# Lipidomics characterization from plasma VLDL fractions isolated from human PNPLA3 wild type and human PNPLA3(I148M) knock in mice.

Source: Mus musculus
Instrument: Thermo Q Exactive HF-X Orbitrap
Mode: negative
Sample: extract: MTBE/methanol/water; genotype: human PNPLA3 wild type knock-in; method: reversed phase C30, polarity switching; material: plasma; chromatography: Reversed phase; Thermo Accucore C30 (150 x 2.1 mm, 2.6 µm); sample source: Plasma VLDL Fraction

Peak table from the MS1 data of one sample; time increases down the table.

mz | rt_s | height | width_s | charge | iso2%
306.9196 | 1031 | 8.0e4 | 5 | - | -
248.7295 | 1032 | 1.6e5 | 13 | - | -
702.5882 | 1032 | 1.2e5 | 14 | - | -
652.8301 | 1032 | 1.1e5 | 20 | - | -
543.0276 | 1032 | 8.7e4 | 12 | - | -
249.2142 | 1033 | 1.4e5 | 22 | - | -
780.5939 | 1033 | 1.2e5 | 4 | - | -
238.0080 | 1033 | 1.1e5 | 10 | - | -
294.1796 | 1033 | 9.3e4 | 7 | - | -
920.9532 | 1033 | 8.3e4 | 20 | - | -
466.9448 | 1034 | 1.0e5 | 17 | - | -
490.8591 | 1034 | 9.1e4 | 21 | - | -
310.9314 | 1035 | 2.9e5 | 272 | - | -
290.1196 | 1035 | 8.7e4 | 10 | - | -
232.9320 | 1036 | 2.1e5 | 13 | - | -
303.9142 | 1036 | 2.1e5 | 17 | - | -
285.9092 | 1036 | 1.2e5 | 7 | - | -
541.5100 | 1036 | 9.0e4 | 17 | - | -
511.4537 | 1036 | 8.5e4 | 17 | - | -
284.9429 | 1036 | 1.0e5 | 19 | - | -
372.1274 | 1036 | 8.6e4 | 26 | - | -
249.1182 | 1037 | 1.3e5 | 19 | - | -
534.9317 | 1037 | 1.0e5 | 42 | - | -
610.8430 | 1037 | 8.9e4 | 12 | - | -
609.5858 | 1037 | 8.1e4 | 8 | - | -
522.9116 | 1038 | 9.2e4 | 20 | - | -
281.9864 | 1040 | 8.8e4 | 16 | - | -
1095.8547 | 1040 | 8.3e4 | 23 | - | -
250.1604 | 1041 | 1.2e5 | 54 | - | -
231.1103 | 1041 | 1.1e5 | 71 | - | -
976.7186 | 1041 | 1.1e5 | 10 | - | -
411.3852 | 1041 | 9.7e4 | 45 | - | -
506.8724 | 1041 | 9.6e4 | 33 | - | -
262.9897 | 1041 | 9.2e4 | 13 | - | -
353.9550 | 1042 | 1.3e5 | 61 | - | -
280.0900 | 1042 | 1.3e5 | 74 | - | -
348.8699 | 1042 | 1.2e5 | 7 | - | -
472.9364 | 1042 | 1.0e5 | 20 | - | -
677.6205 | 1042 | 1.0e5 | 4 | - | -
607.5252 | 1042 | 9.0e4 | 46 | - | -
621.5588 | 1043 | 1.6e5 | 33 | - | -
285.9095 | 1043 | 9.5e4 | 8 | - | -
375.0982 | 1043 | 8.9e4 | 21 | - | -
469.4272 | 1043 | 1.4e5 | 8 | - | -
586.8384 | 1043 | 1.1e5 | 18 | - | -
514.9217 | 1043 | 9.9e4 | 40 | - | -
264.9345 | 1043 | 8.8e4 | 26 | - | -
218.0781 | 1043 | 8.3e4 | 9 | - | -
638.5934 | 1044 | 1.4e5 | 16 | - | -
649.6514 | 1044 | 8.4e4 | 9 | - | -
361.0828 | 1044 | 8.0e4 | 10 | - | -
249.0232 | 1047 | 1.5e5 | 58 | - | -
793.6300 | 1047 | 1.0e5 | 37 | - | -
557.8345 | 1047 | 8.2e4 | 10 | - | -
203.0206 | 1048 | 1.1e5 | 32 | - | -
549.5264 | 1048 | 1.1e5 | 28 | - | -
342.0535 | 1048 | 8.8e4 | 10 | - | -
637.5907 | 1049 | 2.7e5 | 17 | - | -
1833.9353 | 1049 | 1.1e5 | 44 | - | -
460.8921 | 1049 | 8.8e4 | 9 | - | -
470.9135 | 1049 | 8.0e4 | 18 | - | -
501.4413 | 1050 | 9.7e4 | 20 | - | -
723.6878 | 1050 | 8.9e4 | 18 | - | -
249.2140 | 1051 | 1.3e5 | 11 | - | -
588.8352 | 1051 | 9.1e4 | 14 | - | -
1866.9461 | 1051 | 9.0e4 | 6 | - | -
466.9450 | 1051 | 8.8e4 | 8 | - | -
278.1111 | 1051 | 8.0e4 | 12 | - | -
705.5778 | 1052 | 1.9e5 | 16 | - | -
498.7853 | 1052 | 1.7e5 | 17 | - | -
224.8929 | 1052 | 1.5e5 | 26 | - | -
352.8545 | 1052 | 1.4e5 | 10 | - | -
248.8291 | 1052 | 1.3e5 | 33 | - | -
539.4682 | 1052 | 9.9e4 | 18 | - | -
608.6081 | 1052 | 9.5e4 | 10 | - | -
230.0416 | 1052 | 8.9e4 | 32 | - | -
396.8917 | 1053 | 8.1e4 | 15 | - | -
248.9495 | 1054 | 3.1e5 | 10 | - | -
493.4636 | 1054 | 1.8e5 | 58 | - | -
1466.9708 | 1054 | 1.1e5 | 38 | - | -
514.9216 | 1054 | 9.0e4 | 5 | - | -
705.6534 | 1054 | 8.5e4 | 7 | - | -
569.5405 | 1054 | 8.3e4 | 17 | - | -
525.5123 | 1054 | 8.2e4 | 18 | - | -
585.5366 | 1055 | 9.9e4 | 12 | - | -
513.4806 | 1056 | 9.8e4 | 37 | - | -
1009.8581 | 1056 | 9.4e4 | 5 | - | -
250.9642 | 1056 | 9.4e4 | 4 | - | -
249.0018 | 1057 | 3.2e5 | 6 | - | -
843.5943 | 1057 | 1.3e5 | 39 | - | -
635.6361 | 1057 | 1.1e5 | 20 | - | -
756.9457 | 1057 | 1.1e5 | 21 | - | -
1137.7358 | 1057 | 1.0e5 | 15 | - | -
570.5178 | 1057 | 9.9e4 | 17 | - | -
414.1251 | 1057 | 9.4e4 | 9 | - | -
582.8824 | 1057 | 9.6e4 | 11 | - | -
469.4542 | 1057 | 8.4e4 | 15 | - | -
306.9196 | 1058 | 1.4e5 | 31 | - | -
208.0727 | 1058 | 1.0e5 | 94 | - | -
346.9976 | 1058 | 1.0e5 | 18 | - | -
249.1166 | 1058 | 9.5e4 | 4 | - | -
371.9019 | 1058 | 8.7e4 | 8 | - | -
428.9640 | 1059 | 9.7e4 | 18 | - | -
262.9897 | 1059 | 9.5e4 | 12 | - | -
727.6432 | 1059 | 8.1e4 | 10 | - | -
248.9410 | 1060 | 3.3e5 | 6 | - | -
625.5775 | 1061 | 1.0e5 | 18 | - | -
973.8128 | 1061 | 1.0e5 | 5 | - | -
582.9104 | 1061 | 8.3e4 | 4 | - | -
1051.8291 | 1062 | 2.3e5 | 6 | - | -
498.7855 | 1062 | 1.1e5 | 7 | - | -
539.4855 | 1062 | 8.8e4 | 11 | - | -
963.8729 | 1063 | 1.4e5 | 6 | - | -
581.5332 | 1063 | 1.2e5 | 8 | - | -
668.6279 | 1063 | 1.0e5 | 23 | - | -
696.6598 | 1063 | 8.8e4 | 6 | - | -
737.5828 | 1063 | 8.2e4 | 23 | - | -
720.5924 | 1064 | 8.4e4 | 17 | - | -
399.9602 | 1064 | 9.3e4 | 19 | - | -
301.5254 | 1064 | 8.1e4 | 12 | - | -
674.5895 | 1065 | 3.1e5 | 11 | 1 | -
514.9218 | 1066 | 1.2e5 | 86 | - | -
304.9146 | 1066 | 1.1e5 | 22 | - | -
756.9460 | 1066 | 1.0e5 | 7 | - | -
1866.9430 | 1068 | 9.5e4 | 17 | - | -
213.0992 | 1068 | 8.7e4 | 8 | - | -
1009.8572 | 1069 | 2.1e5 | 7 | 1 | -
355.0872 | 1069 | 1.3e5 | 78 | - | -
278.1111 | 1069 | 1.1e5 | 23 | - | -
610.8436 | 1069 | 9.8e4 | 7 | - | -
860.5927 | 1070 | 1.2e5 | 17 | - | -
250.1601 | 1070 | 1.1e5 | 68 | - | -
506.8731 | 1070 | 1.1e5 | 22 | - | -
541.5096 | 1070 | 1.1e5 | 90 | - | -
840.9466 | 1070 | 1.0e5 | 18 | - | -
246.9776 | 1070 | 9.4e4 | 15 | - | -
513.4809 | 1070 | 8.6e4 | 7 | - | -
814.6028 | 1071 | 2.4e5 | 13 | - | -
361.0827 | 1071 | 1.3e5 | 16 | - | -
554.5047 | 1071 | 1.0e5 | 19 | - | -
501.4423 | 1071 | 9.0e4 | 19 | - | -
362.9415 | 1072 | 1.2e5 | 27 | - | -
204.9403 | 1072 | 1.0e5 | 9 | - | -
238.0079 | 1072 | 1.0e5 | 33 | - | -
467.9483 | 1072 | 9.7e4 | 16 | - | -
348.8701 | 1072 | 9.0e4 | 9 | - | -
249.2141 | 1072 | 1.5e5 | 17 | - | -
273.1206 | 1072 | 9.4e4 | 8 | - | -
342.0535 | 1073 | 1.2e5 | 32 | - | -
624.8605 | 1073 | 1.0e5 | 11 | - | -
472.9131 | 1073 | 8.2e4 | 18 | - | -
852.9652 | 1074 | 1.3e5 | 16 | - | -
372.1274 | 1074 | 1.2e5 | 32 | - | -
455.1519 | 1074 | 1.1e5 | 16 | - | -
290.1196 | 1074 | 1.1e5 | 51 | - | -
249.1172 | 1074 | 1.0e5 | 47 | - | -
649.6517 | 1074 | 1.0e5 | 33 | - | -
492.8564 | 1074 | 9.8e4 | 22 | - | -
230.0977 | 1074 | 8.9e4 | 5 | - | -
346.9974 | 1074 | 8.5e4 | 9 | - | -
845.6768 | 1076 | 1.8e5 | 7 | - | -
588.8362 | 1076 | 9.8e4 | 14 | - | -
498.7855 | 1077 | 1.8e5 | 5 | - | -
454.4359 | 1077 | 1.1e5 | 13 | - | -
300.9765 | 1077 | 8.3e4 | 7 | - | -
469.4268 | 1077 | 8.2e4 | 11 | - | -
292.0904 | 1077 | 8.2e4 | 6 | - | -
295.0364 | 1077 | 8.0e4 | 11 | - | -
781.6117 | 1078 | 1.2e5 | 6 | - | -
386.1303 | 1078 | 1.0e5 | 34 | - | -
537.4905 | 1078 | 1.0e5 | 9 | - | -
1029.8703 | 1079 | 2.8e5 | 7 | - | -
1059.8926 | 1079 | 2.4e5 | 5 | 1 | -
624.6033 | 1079 | 1.4e5 | 46 | - | -
227.0281 | 1079 | 9.6e4 | 9 | - | -
471.9435 | 1079 | 9.6e4 | 11 | - | -
427.1566 | 1079 | 8.7e4 | 16 | - | -
1965.9315 | 1079 | 1.1e5 | 8 | - | -
586.8384 | 1079 | 1.0e5 | 27 | - | -
458.8949 | 1079 | 1.0e5 | 43 | - | -
497.4213 | 1079 | 9.2e4 | 10 | - | -
1125.8510 | 1080 | 1.7e5 | 5 | 1 | -
1094.8842 | 1080 | 1.4e5 | 4 | - | -
397.3692 | 1080 | 9.0e4 | 21 | - | -
306.9196 | 1081 | 8.6e4 | 5 | - | -
498.4431 | 1081 | 8.5e4 | 10 | - | -
456.8984 | 1082 | 9.6e4 | 24 | - | -
369.1033 | 1083 | 1.1e5 | 46 | - | -
244.1067 | 1083 | 1.1e5 | 8 | - | -
692.6217 | 1084 | 2.7e5 | 5 | 1 | -
466.9449 | 1084 | 1.1e5 | 20 | - | -
218.0781 | 1084 | 1.0e5 | 17 | - | -
285.9677 | 1084 | 9.0e4 | 19 | - | -
608.6084 | 1084 | 8.5e4 | 11 | - | -
582.9098 | 1084 | 8.4e4 | 7 | - | -
208.0726 | 1085 | 1.3e5 | 10 | - | -
534.9323 | 1085 | 1.1e5 | 14 | - | -
317.0969 | 1085 | 1.1e5 | 132 | - | -
224.8865 | 1085 | 1.1e5 | 6 | - | -
622.6236 | 1085 | 9.2e4 | 7 | - | -
